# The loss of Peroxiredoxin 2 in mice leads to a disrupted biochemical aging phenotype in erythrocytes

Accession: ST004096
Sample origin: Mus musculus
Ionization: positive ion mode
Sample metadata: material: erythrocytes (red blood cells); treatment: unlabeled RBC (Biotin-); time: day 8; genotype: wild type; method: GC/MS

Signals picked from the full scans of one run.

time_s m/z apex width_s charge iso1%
181 182.1 1.1e6 1 - -
181 166.0 3.7e5 1 - -
182 220.3 2.5e6 1 - -
182 218.1 5.8e5 1 - -
183 221.1 5.5e7 1 1 21
183 205.1 4.5e6 1 1 23
183 219.8 3.8e6 1 - -
183 95.1 1.1e6 1 - -
183 175.1 4.6e5 1 - -
185 72.1 6.2e6 3 - -
186 130.1 3.3e6 1 - -
186 144.2 1.3e6 2 - -
186 146.3 3.5e5 1 - -
188 191.1 4.5e5 6 - -
188 151.0 1.4e6 1 1 16
188 244.1 5.0e5 2 1 23
189 58.1 8.5e5 2 - -
190 147.1 7.4e6 1 1 19
190 153.0 4.4e6 1 1 20
190 155.0 1.7e6 1 1 12
190 66.1 1.3e6 1 1 12
190 146.1 7.0e5 1 - -
190 181.1 6.7e5 1 1 22
190 131.1 6.2e5 1 - -
190 152.0 3.2e5 1 - -
191 52.1 3.1e5 1 - -
191 74.1 4.0e6 1 - -
191 89.1 1.1e6 1 1 8
192 116.1 7.1e5 1 - -
195 97.1 3.8e5 2 - -
197 149.1 3.2e5 1 - -
197 151.0 3.9e5 1 - -
198 56.1 9.7e5 1 - -
198 69.1 5.7e5 2 - -
198 144.1 5.5e5 1 1 15
198 59.1 5.3e5 2 - -
198 89.0 1.4e6 1 1 9
198 204.1 5.2e5 1 - -
199 100.0 3.5e5 2 - -
201 143.1 3.8e5 1 - -
202 146.0 7.2e5 2 - -
202 147.1 1.0e7 1 1 15
202 203.1 1.1e6 1 1 18
202 66.1 8.7e5 1 - -
202 145.5 5.7e5 2 - -
202 114.2 5.0e5 1 - -
202 131.1 4.5e5 1 - -
203 170.1 4.3e5 2 1 14
203 120.1 3.9e5 1 1 9
203 101.1 8.7e6 1 - -
203 58.1 1.0e7 1 - -
203 86.1 4.2e6 1 1 5
203 72.1 3.1e6 2 - -
203 56.1 9.5e5 2 - -
204 70.0 1.9e7 1 1 8
204 144.1 1.2e7 1 1 12
204 159.1 7.5e6 1 1 14
204 102.1 4.4e6 1 1 15
204 158.0 2.8e6 1 - -
204 59.1 1.7e6 1 - -
204 158.3 1.5e6 1 - -
204 100.1 1.2e6 2 - -
204 115.3 8.6e5 1 - -
204 55.1 4.9e5 1 - -
204 73.0 2.6e7 1 1 13
204 116.1 4.8e6 1 1 11
204 69.0 3.1e6 1 - -
204 68.1 1.1e6 1 - -
204 142.2 8.5e5 1 - -
204 143.0 8.1e5 1 - -
204 64.7 5.2e5 2 - -
204 61.1 5.0e5 1 - -
204 131.2 4.4e5 1 - -
204 60.1 4.3e5 1 - -
204 57.1 3.8e5 2 - -
206 130.1 3.9e6 1 1 11
206 158.1 6.4e5 1 - -
206 129.6 6.1e5 2 - -
209 171.6 3.5e5 2 - -
209 174.2 2.1e7 1 1 19
209 73.0 1.6e7 1 1 8
209 100.0 1.6e7 1 1 11
209 59.1 4.7e6 1 1 9
209 86.1 3.5e6 1 1 11
209 130.1 1.8e6 1 - -
209 189.2 1.2e6 1 1 23
209 58.1 8.3e5 1 - -
209 117.1 8.1e5 1 - -
209 131.1 7.9e5 1 - -
209 172.3 7.0e5 1 - -
209 114.1 5.9e5 2 - -
209 116.1 5.0e5 1 - -
209 281.1 4.0e5 1 1 25
209 79.7 3.4e5 1 - -
209 85.0 3.3e5 3 - -
210 173.2 2.0e6 1 - -
210 99.2 1.3e6 1 - -
210 129.3 3.4e5 1 - -
210 112.3 6.9e5 2 - -
211 56.1 1.3e7 1 1 4
211 71.1 5.9e6 1 - -
211 113.1 4.2e6 1 - -
211 70.1 2.4e6 1 - -
211 54.1 7.6e5 1 - -
211 68.1 3.4e5 2 - -
212 163.1 1.4e6 1 1 21
212 151.1 3.1e5 1 - -
212 171.1 3.7e6 1 1 21
212 170.1 4.4e5 1 - -
213 141.7 9.2e5 2 - -
213 156.7 7.4e5 3 - -
213 99.2 3.3e5 2 - -
213 73.0 7.6e7 1 1 7
213 144.1 7.0e7 1 1 13
213 158.1 2.1e7 1 1 13
213 59.1 9.2e6 1 1 9
213 102.1 4.3e6 1 1 13
213 70.1 4.1e6 1 - -
213 86.1 2.1e6 1 - -
213 58.1 2.0e6 1 - -
213 56.1 1.8e6 1 - -
213 98.1 1.8e6 1 - -
213 114.1 1.5e6 1 - -
213 71.1 1.4e6 1 - -
213 55.1 1.3e6 1 - -
213 156.1 1.2e6 1 - -
213 157.0 1.1e6 2 - -
213 101.2 1.0e6 1 - -
213 84.1 1.0e6 1 - -
213 116.1 7.1e5 1 - -
213 69.1 6.6e5 2 - -
213 128.2 6.2e5 1 - -
213 173.2 5.3e5 2 - -
213 130.1 5.1e5 1 - -
213 115.1 3.8e5 2 - -
213 87.1 3.8e5 1 - -
213 141.0 3.7e5 2 - -
213 68.1 3.4e5 2 - -
213 72.1 6.7e6 2 - -
213 100.1 3.6e6 1 - -
213 143.0 3.0e6 1 - -
213 57.1 2.0e6 1 - -
213 64.6 7.5e5 1 - -
213 85.1 4.1e5 1 - -
219 75.0 9.9e5 4 - -
219 72.0 4.9e6 1 - -
219 87.1 3.7e6 1 1 6
219 58.1 2.6e6 1 - -
219 74.1 7.0e5 2 - -
219 71.2 3.4e5 2 - -
219 55.1 3.3e5 2 - -
219 70.9 3.1e5 2 - -
220 73.0 5.7e6 2 - -
220 130.1 4.4e6 1 1 13
220 158.2 8.5e5 1 1 18
220 59.1 6.0e5 2 1 8
220 116.0 4.4e5 1 - -
222 281.1 2.0e6 1 1 29
222 85.1 1.0e6 2 - -
222 86.1 1.3e7 1 1 5
222 58.1 1.5e6 1 - -
222 56.1 6.0e5 1 - -
222 70.1 3.5e5 1 - -
222 57.1 3.1e5 1 - -
223 220.2 7.6e5 1 - -
223 221.1 1.1e7 1 1 22
223 73.0 1.1e7 1 1 10
223 263.2 1.3e6 1 1 29
223 133.0 9.5e5 1 1 14
223 205.2 8.6e5 1 1 23
223 175.1 5.9e5 1 1 17
223 219.6 4.7e5 1 - -
223 189.1 4.6e5 1 - -
223 191.1 3.7e5 2 - -
223 262.2 3.7e5 1 - -
233 115.1 2.1e6 2 1 9
233 100.1 6.9e5 2 - -
233 198.2 6.7e5 2 1 17
233 114.2 3.2e5 1 - -
233 58.1 1.7e7 2 1 4
233 86.1 7.0e6 1 1 7
233 72.1 4.3e6 2 - -
233 183.1 3.1e6 1 1 7
233 69.0 2.9e6 1 - -
233 56.1 2.6e6 2 - -
233 126.0 2.5e6 2 1 8
233 85.1 1.7e6 1 - -
233 57.1 1.5e6 1 - -
233 169.1 1.0e6 1 1 14
233 71.3 9.8e5 1 - -
233 78.1 8.7e5 2 1 9
233 70.1 8.2e5 2 - -
233 87.1 4.2e5 2 - -
233 84.2 4.0e5 2 - -
233 55.1 3.8e5 2 - -
233 125.2 3.3e5 2 - -
233 54.1 3.1e5 2 - -
234 281.1 4.6e5 2 1 26
235 114.7 3.7e5 1 - -
237 75.1 1.1e6 2 - -
237 157.1 5.5e5 1 1 14
237 129.1 5.3e5 1 - -
242 72.1 2.8e6 1 - -
242 126.1 8.6e5 1 1 8
242 86.1 7.5e5 1 - -
242 58.1 7.2e5 1 - -
242 56.1 5.5e5 1 - -
242 71.1 3.2e5 1 - -
245 72.1 1.4e6 2 - -
245 76.4 7.0e5 2 - -
245 135.0 4.8e5 1 1 17
245 173.1 4.2e5 1 - -
245 158.3 4.0e5 1 - -
245 265.3 3.9e5 1 - -
245 86.1 3.2e5 1 - -
245 261.1 3.2e5 2 - -
245 73.0 2.4e7 1 1 7
245 147.1 1.8e7 1 1 16
245 174.1 3.8e6 1 1 18
245 262.2 3.6e6 1 1 29
245 151.1 3.6e6 1 1 16
245 77.0 3.1e6 1 1 9
245 100.0 1.8e6 1 1 12
245 266.2 1.7e6 1 1 25
245 146.1 1.6e6 1 - -
245 131.1 1.6e6 1 - -
245 221.1 1.1e6 1 - -
245 59.1 6.6e5 1 1 5
245 133.1 6.6e5 1 - -
245 150.2 6.3e5 2 - -
245 168.2 6.3e5 1 1 18
245 145.2 6.1e5 1 - -
245 117.0 5.4e5 1 - -
245 157.8 4.5e5 1 - -
245 132.1 4.3e5 1 - -
245 71.1 4.0e5 1 - -
245 224.1 3.7e5 1 - -
245 115.0 3.6e5 1 - -
245 58.1 3.5e5 2 - -
245 167.8 3.3e5 2 - -
249 207.1 1.5e6 2 1 19
253 86.1 9.8e5 1 1 6
259 207.1 1.3e6 1 1 16
260 174.2 7.9e5 1 - -
261 72.3 8.4e5 1 - -
261 130.2 6.1e5 1 - -
262 145.5 8.8e5 2 - -
262 73.0 3.1e7 1 1 9
262 147.1 2.5e7 1 1 17
262 117.1 2.1e7 1 1 11
262 191.2 4.6e6 1 - -
262 190.2 3.1e6 1 - -
262 66.1 2.6e6 1 - -
262 72.0 2.0e6 1 - -
262 145.9 1.7e6 2 - -
262 133.1 1.5e6 1 1 17
262 59.1 1.4e6 1 - -
262 88.1 1.3e6 1 1 10
262 192.2 1.1e6 1 - -
262 219.1 1.0e6 1 1 15
262 131.1 1.0e6 1 - -
262 58.1 7.9e5 1 - -
262 115.2 7.2e5 1 - -
262 55.0 7.0e5 1 - -
262 101.0 5.9e5 1 - -
262 189.3 5.7e5 1 - -
262 132.2 5.4e5 1 - -
262 52.1 4.1e5 1 - -
262 61.1 4.1e5 1 - -
262 57.1 3.4e5 1 - -
262 70.1 3.4e5 1 - -
262 116.2 2.3e6 1 - -
262 193.1 4.9e5 1 1 23
262 87.2 4.2e5 2 - -
262 144.6 4.1e5 2 - -
262 67.1 4.1e5 1 1 9
262 71.0 4.0e5 1 - -
266 221.1 8.2e5 1 1 25
268 73.0 1.3e7 1 1 8
268 103.1 2.5e6 1 1 10
268 192.1 1.8e6 1 1 21
268 77.0 1.2e6 1 - -
268 56.0 4.0e5 2 - -
268 242.1 3.5e5 1 1 21
268 100.1 3.4e5 1 - -
268 102.1 3.4e5 1 - -
268 147.1 2.8e6 1 1 17
268 188.1 6.1e5 1 1 20
268 71.9 5.6e5 2 - -
268 102.6 5.6e5 1 - -
268 272.2 5.2e5 1 1 23
268 56.2 3.3e5 2 - -
282 143.1 2.5e6 1 1 17
282 188.2 7.0e5 1 1 18
282 142.3 3.3e5 1 - -
282 75.0 8.1e5 1 - -
282 70.1 5.4e5 1 - -
284 196.5 1.3e6 2 - -
284 118.6 3.2e5 1 - -
284 195.5 6.4e5 2 - -
285 72.1 2.0e7 1 - -
285 270.2 1.6e6 1 1 14
285 169.3 1.1e6 1 - -
285 97.1 7.4e5 1 - -
285 269.2 6.4e5 1 - -
285 60.1 5.9e5 1 - -
285 254.3 4.5e5 1 - -
285 241.2 4.1e5 1 1 14
285 86.1 2.3e8 1 1 9
285 73.0 1.6e8 1 1 7
285 198.0 4.9e7 1 1 12
285 85.1 4.5e7 1 - -
285 77.0 3.9e7 1 1 11
285 58.1 2.8e7 1 - -
285 56.1 2.4e7 1 - -
285 70.1 1.7e7 1 - -
285 57.1 1.7e7 1 - -
285 127.1 1.0e7 1 1 10
285 120.0 8.9e6 1 1 12
285 69.0 7.0e6 1 - -
285 130.1 6.9e6 1 - -
285 71.1 6.2e6 1 - -
285 84.0 5.3e6 1 - -
285 170.1 4.9e6 1 1 10
285 255.1 4.4e6 1 1 18
285 76.1 4.1e6 1 - -
285 59.1 3.7e6 1 - -
285 55.1 3.2e6 1 - -
285 113.1 3.2e6 1 1 12
285 143.0 2.4e6 1 1 19
285 54.1 2.4e6 1 - -
285 63.0 2.0e6 1 - -
285 83.1 1.8e6 2 - -
285 99.1 1.6e6 1 - -
285 131.1 1.5e6 1 - -
285 100.0 1.4e6 1 - -
285 126.2 1.3e6 1 - -
285 149.1 1.3e6 1 1 14
285 107.0 1.2e6 1 - -
285 50.4 9.1e5 1 - -
285 81.0 7.9e5 1 - -
285 194.8 7.6e5 1 - -
285 104.0 7.5e5 2 - -
285 82.1 6.8e5 1 - -
285 135.1 6.2e5 1 1 11
285 61.1 6.0e5 1 - -
285 53.1 5.7e5 1 - -
285 62.1 4.9e5 1 - -
285 132.2 4.4e5 1 - -
285 90.1 4.4e5 1 - -
285 125.2 4.3e5 1 - -
285 64.1 3.9e5 1 - -
285 96.1 3.8e5 1 - -
285 185.2 3.7e5 1 - -
285 118.1 3.4e5 2 - -
285 193.1 3.4e5 1 - -
285 68.1 8.3e5 2 - -
286 116.1 7.8e6 1 1 11
286 147.1 1.6e6 1 1 20
286 190.1 3.9e5 1 - -
287 170.2 4.4e5 1 - -
291 86.3 3.3e5 2 - -
292 75.0 1.5e6 1 - -
292 67.1 1.2e6 1 1 10
292 82.1 1.1e6 1 - -
292 55.1 1.0e6 1 - -
292 81.1 8.5e5 1 - -
292 83.1 4.2e5 2 - -
292 54.1 3.5e5 1 - -
292 59.1 4.8e5 1 - -
293 143.1 2.0e6 1 1 17
293 72.0 3.2e5 2 - -
293 188.2 3.1e5 2 - -
294 70.1 4.3e5 1 - -
294 195.1 1.5e6 1 1 9
294 56.1 3.6e5 2 - -
294 167.0 3.2e5 1 1 18
295 102.0 5.7e6 1 1 13
295 73.0 5.4e6 1 1 10
295 147.1 2.6e6 1 1 14
295 176.1 4.2e5 1 - -
295 66.0 3.7e5 1 - -
295 204.2 3.5e5 1 - -
301 188.2 4.1e5 1 1 15
301 130.2 4.0e5 1 - -
301 174.2 3.2e5 1 1 15
302 72.4 3.2e5 5 - -
302 355.1 3.7e5 2 1 37
302 267.1 5.4e5 1 1 19
305 73.0 2.5e6 2 - -
305 158.2 1.6e6 1 1 15
305 116.2 6.0e5 1 1 16
305 100.1 3.8e5 1 1 15
306 72.1 3.5e5 4 - -
306 86.1 1.6e6 1 1 6
308 191.1 4.7e5 1 - -
319 281.1 3.1e5 1 - -
319 91.1 3.2e6 1 - -
319 92.1 2.1e6 1 1 10
319 148.1 9.5e5 1 1 20
